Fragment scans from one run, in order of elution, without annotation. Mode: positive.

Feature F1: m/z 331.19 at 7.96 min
peak_mz	107.0854	157.1012	183.1172	271.1690	285.1485	285.1849	295.1679	313.1436	313.1799	331.1897
I(rel)	140	129	131	126	183	205	130	157	342	1000

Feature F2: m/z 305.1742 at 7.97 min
peak_mz	109.0649	151.0756	175.0757	231.1379	241.1593	245.1538	259.1689	269.1538	287.1642	305.1744
I(rel)	167	207	195	231	173	239	242	173	418	1000

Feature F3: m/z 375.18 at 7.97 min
peak_mz	109.0650	171.1168	255.1382	269.1541	315.1584	329.1749	343.1579	357.1691	357.2073	375.1787
I(rel)	85	81	78	92	80	157	143	187	79	1000

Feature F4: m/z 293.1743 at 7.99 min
peak_mz	107.0855	121.1014	159.1171	173.1328	201.1271	215.1433	233.1534	235.0945	275.1643	293.1728
I(rel)	683	610	690	891	665	650	606	671	864	1000

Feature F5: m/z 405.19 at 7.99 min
peak_mz	107.0855	133.1015	161.0961	197.1327	327.1594	345.1696	359.1863	373.1635	387.1800	405.1893
I(rel)	147	113	112	113	123	112	122	150	240	1000

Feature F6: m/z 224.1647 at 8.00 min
peak_mz	113.9638	131.9741	141.9589	155.9751	159.9691	164.1054	177.9576	200.9727	206.1542	224.1648
I(rel)	132	69	57	200	87	159	120	178	573	1000

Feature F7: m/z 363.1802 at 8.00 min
peak_mz	157.1008	243.1384	271.1693	285.1484	299.1637	303.1591	317.1745	327.1586	345.1699	363.1793
I(rel)	141	159	191	190	214	153	241	168	401	1000

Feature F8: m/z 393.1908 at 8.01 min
peak_mz	109.0650	135.0808	255.1391	315.1582	329.1753	357.1691	361.1652	375.1773	375.2191	393.1897
I(rel)	148	138	154	137	149	208	159	244	138	1000

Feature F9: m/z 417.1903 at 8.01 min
peak_mz	95.0856	107.0857	109.0649	119.0858	203.1066	285.1487	313.1793	385.1628	399.1748	417.1892
I(rel)	91	91	81	87	87	90	100	107	172	1000

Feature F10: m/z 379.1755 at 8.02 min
peak_mz	119.0856	241.1226	301.1432	333.1698	343.1535	343.1913	347.1485	361.1660	361.2010	379.1737
I(rel)	212	209	209	215	204	182	209	250	222	1000

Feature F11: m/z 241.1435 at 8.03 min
peak_mz	107.0856	121.1013	125.0963	135.1169	163.1119	177.1276	181.1226	205.1226	223.1330	241.1435
I(rel)	328	1000	445	992	524	250	392	598	415	698

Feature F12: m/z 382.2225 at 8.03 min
peak_mz	139.0756	195.1375	273.1845	283.1693	291.1952	301.1788	319.1908	329.1753	347.1859	365.1967
I(rel)	88	89	187	78	182	265	180	76	1000	547

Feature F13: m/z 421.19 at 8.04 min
peak_mz	93.0698	107.0854	119.0855	123.0807	145.1008	161.0963	315.1574	385.1628	389.1580	403.1733
I(rel)	906	931	832	886	892	872	828	950	995	1000

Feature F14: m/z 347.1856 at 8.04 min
peak_mz	145.1017	157.1013	263.1646	269.1540	283.1697	287.1640	301.1800	311.1636	329.1747	347.1845
I(rel)	96	113	136	123	161	146	176	122	309	1000

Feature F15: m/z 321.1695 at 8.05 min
peak_mz	145.1015	159.1167	173.1327	243.1377	257.1541	261.1486	275.1641	285.1486	303.1587	321.1688
I(rel)	190	207	195	250	291	209	261	218	503	1000

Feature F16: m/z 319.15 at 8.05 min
peak_mz	145.1013	157.1016	171.1169	185.1325	227.1434	259.1325	273.1487	301.1432	301.1793	319.1521
I(rel)	157	150	152	155	152	194	157	239	297	1000

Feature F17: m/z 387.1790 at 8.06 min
peak_mz	107.0854	109.0649	119.0854	145.1009	157.1010	159.0804	173.0965	341.1752	369.1703	387.1786
I(rel)	50	50	51	73	47	49	50	49	61	1000

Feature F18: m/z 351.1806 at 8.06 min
peak_mz	217.1228	231.1384	245.1539	273.1486	287.1641	305.1744	315.1583	319.1538	333.1694	351.1789
I(rel)	203	251	230	295	266	284	227	232	473	1000

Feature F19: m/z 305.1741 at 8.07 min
peak_mz	109.0648	119.0857	145.1015	157.1018	159.1166	171.1168	245.1537	259.1691	287.1641	305.1744
I(rel)	101	101	98	136	107	108	135	187	256	1000

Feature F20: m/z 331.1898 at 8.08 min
peak_mz	107.0856	125.0962	171.1174	183.1176	207.1014	259.1320	285.1848	313.1427	313.1794	331.1891
I(rel)	154	201	146	161	417	171	191	161	367	1000

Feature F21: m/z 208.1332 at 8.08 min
peak_mz	84.9599	102.9703	120.9809	125.9864	138.9910	143.9969	162.0074	208.1328
I(rel)	1000	338	279	88	33	486	61	399

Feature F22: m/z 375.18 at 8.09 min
peak_mz	119.0856	219.0997	269.1532	297.1483	311.1640	329.1740	343.1535	357.1696	357.2072	375.1781
I(rel)	133	125	146	135	145	122	150	247	129	1000

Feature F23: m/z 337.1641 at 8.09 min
peak_mz	83.0493	153.0551	193.1223	219.1020	231.1381	237.1116	259.1324	319.1535	319.1898	337.1630
I(rel)	328	218	249	186	210	307	208	302	242	1000

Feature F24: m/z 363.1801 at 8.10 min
peak_mz	271.1689	285.1483	299.1637	303.1586	317.1749	327.1581	331.1536	345.1696	345.2073	363.1790
I(rel)	175	298	313	218	272	265	193	425	195	1000

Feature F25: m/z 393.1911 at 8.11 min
peak_mz	107.0857	145.1013	203.1062	269.1531	315.1584	347.1858	357.1685	361.1640	375.1779	393.1933
I(rel)	210	209	221	212	303	257	229	237	305	1000

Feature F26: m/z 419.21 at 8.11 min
peak_mz	119.0855	121.1011	133.1012	135.0806	157.1015	341.1755	369.1703	373.2014	387.1808	401.1972
I(rel)	665	676	788	714	708	731	707	715	717	1000

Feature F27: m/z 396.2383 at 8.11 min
peak_mz	83.0493	95.0493	95.0855	107.0856	121.1013	139.1117	163.1120	165.0911	179.1429	396.2342
I(rel)	1000	344	293	321	245	277	277	676	319	253

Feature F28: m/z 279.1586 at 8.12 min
peak_mz	119.0857	145.1013	187.1117	201.1275	219.1015	219.1381	233.1538	247.1322	261.1481	279.1581
I(rel)	214	207	210	253	286	349	369	267	382	1000

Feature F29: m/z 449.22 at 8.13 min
peak_mz	93.0701	107.0857	109.0648	119.0855	121.1015	131.0856	133.1016	145.1017	431.2022	447.3485
I(rel)	840	1000	888	920	879	736	809	894	805	814

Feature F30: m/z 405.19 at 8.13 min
peak_mz	95.0856	107.0855	119.0855	131.0858	145.1014	327.1599	369.1653	373.1661	387.1791	405.1887
I(rel)	112	114	146	119	105	126	150	145	130	1000

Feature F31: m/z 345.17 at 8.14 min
peak_mz	107.0856	225.1277	253.1585	267.1377	281.1530	285.1483	299.1638	327.1594	327.1956	345.1686
I(rel)	87	88	89	140	97	115	165	208	101	1000

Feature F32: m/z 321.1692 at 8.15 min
peak_mz	145.1014	187.1118	243.1384	257.1537	261.1487	261.1847	275.1639	303.1591	303.1953	321.1689
I(rel)	212	230	242	295	261	226	294	504	221	1000

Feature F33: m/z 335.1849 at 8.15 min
peak_mz	151.0755	187.1118	257.1534	271.1692	275.1640	289.1799	299.1640	303.1588	317.1746	335.1843
I(rel)	162	175	199	224	249	315	163	203	367	1000

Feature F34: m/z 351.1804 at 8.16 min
peak_mz	107.0856	203.1058	273.1488	287.1643	301.1431	305.1744	315.1591	319.1539	333.1696	351.1790
I(rel)	226	217	274	271	236	243	221	232	676	1000

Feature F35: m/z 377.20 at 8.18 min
peak_mz	109.0652	285.1483	299.1638	313.1795	327.1590	331.1901	345.1695	359.1473	359.1867	377.1957
I(rel)	159	167	210	223	163	204	184	177	363	1000

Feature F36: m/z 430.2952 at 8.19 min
peak_mz	93.0701	95.0492	96.0809	107.0857	109.0651	109.1013	112.0758	119.0858	121.1013	430.2957
I(rel)	100	142	749	90	127	78	661	81	106	1000

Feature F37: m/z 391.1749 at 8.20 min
peak_mz	107.0857	133.1013	149.0236	167.0341	327.1954	355.1902	359.1470	373.1625	373.2017	391.1729
I(rel)	84	75	1000	139	102	76	86	74	204	627

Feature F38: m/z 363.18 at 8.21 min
peak_mz	157.1010	239.1434	271.1693	285.1484	299.1643	317.1743	327.1588	331.1537	345.1702	363.1791
I(rel)	168	182	198	242	391	601	251	178	410	1000

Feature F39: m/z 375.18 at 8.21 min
peak_mz	107.0855	159.1177	297.1475	311.1637	329.1743	339.1949	343.1481	357.1695	357.2032	375.1788
I(rel)	123	104	105	133	116	101	148	175	145	1000

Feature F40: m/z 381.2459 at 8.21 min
peak_mz	79.0545	81.0700	93.0699	95.0856	105.0700	107.0855	121.1012	133.1013	177.1274	381.2465
I(rel)	77	144	149	82	90	81	110	87	125	1000

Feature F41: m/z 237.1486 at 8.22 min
peak_mz	107.0856	149.1326	159.1171	173.1326	177.1275	179.1068	191.1432	195.1379	219.1382	237.1486
I(rel)	246	398	310	416	416	609	333	421	465	1000

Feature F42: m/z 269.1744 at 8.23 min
peak_mz	83.0495	107.0858	135.0802	149.0962	159.1174	177.0912	191.1073	195.1018	209.1534	251.1641
I(rel)	199	172	209	321	195	197	180	271	1000	514

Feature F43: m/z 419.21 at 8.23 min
peak_mz	107.0857	109.0649	121.1015	123.0807	145.1013	341.1749	383.1842	387.1809	401.1958	419.2116
I(rel)	157	132	129	152	146	128	133	143	169	1000

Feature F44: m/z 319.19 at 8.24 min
peak_mz	107.0856	121.1013	171.1164	213.1276	259.1314	273.1498	273.1833	301.1431	301.1794	319.1902
I(rel)	303	280	295	270	287	341	337	502	453	1000

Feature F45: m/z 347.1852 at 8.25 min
peak_mz	107.0856	119.0855	133.1012	269.1535	283.1693	287.1637	301.1796	311.1633	329.1749	347.1844
I(rel)	120	116	122	139	188	153	240	156	393	1000

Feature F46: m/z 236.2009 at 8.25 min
peak_mz	96.0808	108.0809	109.0648	110.0965	121.0888	136.1122	137.0962	153.1151	154.1227	236.2010
I(rel)	30	52	23	172	27	589	41	28	123	1000

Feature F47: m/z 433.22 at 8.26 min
peak_mz	95.0855	107.0856	109.1013	119.0857	121.1012	123.0805	133.1012	135.0806	401.1571	415.1712
I(rel)	927	856	793	707	755	1000	765	730	948	820

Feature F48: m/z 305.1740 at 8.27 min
peak_mz	119.0856	145.1014	151.0753	157.1011	171.1167	245.1162	245.1537	259.1694	287.1640	305.1728
I(rel)	82	74	87	80	76	73	124	138	199	1000

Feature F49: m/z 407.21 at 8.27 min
peak_mz	93.0700	95.0858	107.0856	119.0858	135.0806	149.0967	283.1691	343.1899	375.1807	389.1963
I(rel)	815	674	751	712	940	673	773	687	700	1000

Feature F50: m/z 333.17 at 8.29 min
peak_mz	157.1013	171.1172	227.1438	255.1376	269.1541	273.1488	287.1641	315.1588	315.1958	333.1678
I(rel)	178	174	188	193	196	189	223	322	208	1000

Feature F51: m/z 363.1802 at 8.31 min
peak_mz	107.0857	271.1694	285.1487	299.1636	303.1591	317.1748	327.1586	345.1703	345.2071	363.1790
I(rel)	174	162	200	259	162	240	230	360	207	1000

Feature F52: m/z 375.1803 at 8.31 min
peak_mz	81.0701	107.0857	121.1015	133.1014	283.1681	297.1486	329.1738	357.1717	357.2035	375.1789
I(rel)	81	81	81	79	89	94	112	131	120	1000

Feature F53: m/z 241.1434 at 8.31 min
peak_mz	107.0856	121.1013	125.0962	135.1169	163.1119	177.1275	181.1225	205.1225	223.1330	241.1432
I(rel)	321	1000	427	939	509	245	342	556	395	706

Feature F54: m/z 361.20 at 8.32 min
peak_mz	119.0857	255.1378	269.1538	283.1656	297.1478	297.1849	315.1591	343.1565	343.1895	361.2012
I(rel)	198	174	173	168	179	159	184	265	260	1000

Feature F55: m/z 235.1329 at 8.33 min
peak_mz	119.0858	133.1011	147.0441	147.0806	161.0963	175.1118	189.1275	203.1066	207.1389	235.1329
I(rel)	89	162	93	122	469	221	95	362	84	1000

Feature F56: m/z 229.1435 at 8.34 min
peak_mz	107.0858	109.1014	123.1169	133.1013	151.1119	161.0965	169.1227	193.1224	211.1330	229.1431
I(rel)	108	168	178	207	315	131	133	120	1000	128

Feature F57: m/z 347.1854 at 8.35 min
peak_mz	107.0857	145.1013	171.1172	269.1539	283.1691	287.1642	301.1797	311.1642	329.1747	347.1846
I(rel)	174	200	167	216	266	204	230	225	430	1000

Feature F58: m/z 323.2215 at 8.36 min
peak_mz	91.0543	93.0700	119.0856	121.1013	133.1013	135.1169	147.1169	213.1639	231.1745	323.2221
I(rel)	371	372	394	555	1000	447	666	864	936	639

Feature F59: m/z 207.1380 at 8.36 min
peak_mz	85.0285	109.1013	119.0855	123.1169	147.1170	149.0962	151.0759	165.1276	189.1274	207.1382
I(rel)	138	71	52	110	77	66	48	49	77	1000

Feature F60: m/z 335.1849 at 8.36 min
peak_mz	119.0858	159.1168	171.1167	257.1533	271.1694	289.1796	299.1635	303.1586	317.1747	335.1845
I(rel)	241	222	221	226	321	252	252	309	458	1000

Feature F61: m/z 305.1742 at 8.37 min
peak_mz	145.1012	163.0756	203.1067	213.0913	245.1540	247.1330	259.1691	269.1536	287.1643	305.1742
I(rel)	165	295	172	536	209	192	256	207	531	1000

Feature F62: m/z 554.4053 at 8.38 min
peak_mz	95.0856	156.1021	238.1806	312.2165	444.3476	462.3584	500.3742	518.3846	536.3950	554.4060
I(rel)	56	100	69	110	72	88	60	184	229	1000

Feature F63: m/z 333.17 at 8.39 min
peak_mz	107.0857	119.0857	213.1279	255.1382	269.1538	287.1640	297.1850	315.1587	315.1958	333.1684
I(rel)	174	184	169	207	186	233	192	339	398	1000

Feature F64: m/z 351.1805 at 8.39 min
peak_mz	107.0854	133.1012	171.1165	273.1485	287.1638	315.1578	319.1536	333.1698	333.2061	351.1791
I(rel)	419	408	405	557	479	468	477	536	431	1000

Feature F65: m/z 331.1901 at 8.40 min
peak_mz	85.0287	95.0856	119.0857	131.0857	145.1014	171.1166	173.1325	285.1846	313.1794	331.1897
I(rel)	216	248	267	218	211	198	234	312	355	1000

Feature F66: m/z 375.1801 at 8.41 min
peak_mz	93.0701	105.0703	107.0857	157.1015	329.1755	331.1877	343.1530	357.1681	357.2078	375.1789
I(rel)	91	89	89	96	117	92	99	164	113	1000

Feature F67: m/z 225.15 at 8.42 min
peak_mz	83.0857	100.1121	143.1180	225.1496
I(rel)	130	1000	197	365

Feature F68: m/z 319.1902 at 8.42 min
peak_mz	179.0706	241.1228	259.1332	259.1693	273.1485	273.1822	287.1642	301.1429	301.1795	319.1900
I(rel)	517	299	319	328	404	349	525	387	546	1000

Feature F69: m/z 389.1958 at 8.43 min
peak_mz	107.0859	119.0860	311.1653	325.1792	329.1755	343.1905	353.1781	357.1703	371.1856	389.1955
I(rel)	119	103	130	114	123	138	99	100	193	1000

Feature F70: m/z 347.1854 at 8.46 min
peak_mz	133.1011	171.1173	269.1534	283.1692	287.1643	301.1794	311.1635	315.1582	329.1748	347.1844
I(rel)	122	148	159	185	162	236	141	120	338	1000

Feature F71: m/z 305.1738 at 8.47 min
peak_mz	85.0650	119.0855	187.1122	224.0997	227.1431	241.1591	245.1526	259.1695	287.1640	305.1741
I(rel)	242	235	179	231	186	207	183	229	841	1000

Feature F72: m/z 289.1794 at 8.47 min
peak_mz	145.1013	151.0755	187.1113	215.1068	229.1218	229.1580	243.1378	271.1334	271.1692	289.1793
I(rel)	241	337	202	207	203	217	232	217	611	1000

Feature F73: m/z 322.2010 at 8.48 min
peak_mz	83.0494	119.0856	187.1118	191.1436	227.1434	241.1584	269.1530	287.1640	305.1742	322.2026
I(rel)	52	91	66	51	70	59	67	1000	305	179

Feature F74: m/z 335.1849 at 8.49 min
peak_mz	145.1013	161.0960	257.1534	271.1690	275.1640	289.1805	299.1639	303.1585	317.1745	335.1843
I(rel)	212	193	273	240	204	209	209	200	363	1000

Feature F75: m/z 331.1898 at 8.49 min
peak_mz	107.0855	119.0855	145.1011	157.1008	159.1170	183.1179	285.1846	313.1434	313.1795	331.1897
I(rel)	160	168	187	144	151	158	238	166	409	1000

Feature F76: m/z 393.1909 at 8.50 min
peak_mz	107.0856	121.1015	133.1014	159.1172	315.1583	343.1542	357.1689	361.1629	375.1790	393.1898
I(rel)	231	215	210	191	289	197	269	230	269	1000

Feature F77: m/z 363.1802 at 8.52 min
peak_mz	107.0858	133.1014	257.1541	285.1482	303.1606	317.1749	327.1581	345.1693	345.2071	363.1788
I(rel)	197	189	223	272	203	221	201	277	203	1000

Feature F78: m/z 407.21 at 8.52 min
peak_mz	81.0703	95.0491	109.0652	145.1012	157.1013	171.1171	329.1744	371.2793	389.1967	407.2072
I(rel)	460	479	440	511	496	392	405	480	411	1000

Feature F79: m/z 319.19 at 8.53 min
peak_mz	171.1174	185.1333	213.1275	259.1334	259.1706	273.1845	287.1636	301.1433	301.1794	319.1898
I(rel)	317	288	277	292	272	330	454	409	564	1000

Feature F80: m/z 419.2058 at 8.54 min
peak_mz	81.0701	95.0855	107.0855	121.1013	145.1013	159.1171	177.0911	383.1815	401.1958	419.2107
I(rel)	113	133	116	127	133	121	112	120	151	1000

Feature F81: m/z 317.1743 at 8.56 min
peak_mz	119.0857	145.1015	157.1015	171.1171	183.1173	211.1482	257.1544	271.1696	299.1643	317.1739
I(rel)	111	135	125	109	105	105	177	219	296	1000

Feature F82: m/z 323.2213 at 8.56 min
peak_mz	91.0543	119.0856	121.1012	131.0856	133.1013	135.1169	147.1169	213.1639	231.1745	323.2213
I(rel)	348	360	477	334	1000	340	741	918	988	584

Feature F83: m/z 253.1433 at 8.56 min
peak_mz	133.1009	135.1169	147.1169	149.0964	175.1120	179.1073	181.0862	203.1066	221.1173	253.1432
I(rel)	71	450	62	108	96	59	137	68	275	1000

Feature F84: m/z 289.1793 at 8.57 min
peak_mz	109.0649	151.0755	187.1118	213.1274	229.1226	231.1380	243.1375	271.1328	271.1693	289.1795
I(rel)	78	1000	45	93	57	77	38	42	86	240

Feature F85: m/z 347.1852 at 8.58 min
peak_mz	121.1014	159.1170	201.1276	205.1224	229.1227	247.1328	287.1640	301.1794	329.1749	347.1854
I(rel)	124	384	218	177	189	220	152	121	257	1000

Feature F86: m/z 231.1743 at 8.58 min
peak_mz	105.0701	131.0856	133.1013	145.1013	147.1168	157.1014	171.1169	185.1326	213.1639	231.1744
I(rel)	264	219	282	217	335	159	403	174	518	1000

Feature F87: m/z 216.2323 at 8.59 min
peak_mz	83.0857	97.1012	151.9385	198.2218	216.2323
I(rel)	102	109	45	1000	91

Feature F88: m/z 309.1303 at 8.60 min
peak_mz	107.0854	119.0857	171.1172	175.1123	217.1221	231.1384	277.1432	291.1595	291.1954	309.1309
I(rel)	33	33	41	37	45	53	42	38	33	1000

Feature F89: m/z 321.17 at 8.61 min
peak_mz	145.1014	215.1433	257.1149	271.1310	275.1640	289.1408	303.1582	303.1943	321.1681
I(rel)	31	31	345	48	34	1000	50	32	158

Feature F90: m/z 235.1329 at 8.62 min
peak_mz	119.0857	133.1013	135.0804	157.1015	161.0962	175.1119	185.0961	203.1067	217.1227	235.1326
I(rel)	110	299	120	113	853	1000	108	354	128	434

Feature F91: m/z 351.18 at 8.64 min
peak_mz	107.0854	171.1167	231.1389	235.1326	255.1373	273.1480	315.1576	319.1534	333.1693	351.1781
I(rel)	544	495	448	1000	510	628	509	494	599	970

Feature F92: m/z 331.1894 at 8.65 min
peak_mz	107.0855	119.0857	126.0316	206.1907	229.1347	285.1843	295.1685	303.1692	313.1792	331.1884
I(rel)	96	81	114	85	131	92	88	84	136	1000

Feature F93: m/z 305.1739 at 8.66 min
peak_mz	107.0854	121.1012	157.1015	159.1172	163.0756	171.1173	245.1541	259.1690	287.1640	305.1733
I(rel)	211	160	161	175	160	167	197	319	556	1000

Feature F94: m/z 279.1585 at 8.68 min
peak_mz	95.0858	119.0855	131.0853	159.1170	173.1327	219.1384	233.1532	247.1319	261.1489	279.1575
I(rel)	189	196	180	229	227	413	322	238	259	1000

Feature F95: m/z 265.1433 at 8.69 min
peak_mz	119.0857	137.0599	157.1011	159.1172	175.1483	187.1119	205.1227	219.1383	247.1321	265.1418
I(rel)	584	323	267	423	960	244	418	1000	530	842

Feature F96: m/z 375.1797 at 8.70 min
peak_mz	109.1013	173.0964	269.1537	311.1633	325.1443	339.1963	343.1545	357.1696	357.2067	375.1783
I(rel)	101	100	97	112	94	102	115	117	105	1000

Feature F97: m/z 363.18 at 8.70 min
peak_mz	83.0494	109.0647	119.0857	257.1538	285.1487	303.1589	327.1575	345.1697	345.2075	363.1789
I(rel)	188	205	216	190	253	195	178	292	195	1000

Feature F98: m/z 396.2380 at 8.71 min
peak_mz	83.0494	95.0492	95.0856	121.1012	123.0804	139.1120	165.0913	179.1434	378.2299	396.2374
I(rel)	1000	571	348	330	242	335	878	376	266	219

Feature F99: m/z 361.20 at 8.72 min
peak_mz	119.0857	127.0390	171.1169	269.1545	283.1685	315.1959	325.1799	329.1750	343.1909	361.2004
I(rel)	134	161	149	151	137	173	153	191	265	1000

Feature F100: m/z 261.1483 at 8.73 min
peak_mz	145.1014	159.0808	159.1174	161.0966	173.1321	177.0909	187.1118	201.1271	243.1373	261.1487
I(rel)	84	82	92	86	82	97	506	233	107	1000

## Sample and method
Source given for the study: environmental samples
Acquired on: Q Exactive
Study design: Non-targeted LC-MS/MS of solid-phase extracted (PPL) dissolved organic matter from marine community metabolomes of the California Current Ecosystem. The runs are field samples along a cruise, with blanks and QC runs; no experimental contrast is designed.
This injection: extract: PPL solid-phase extraction, methanol elution; material: seawater dissolved organic matter; latitude and longitude as deposited: 34.85 N, 121.43 W; method: C18 reverse phase, positive ESI, Q Exactive
Title: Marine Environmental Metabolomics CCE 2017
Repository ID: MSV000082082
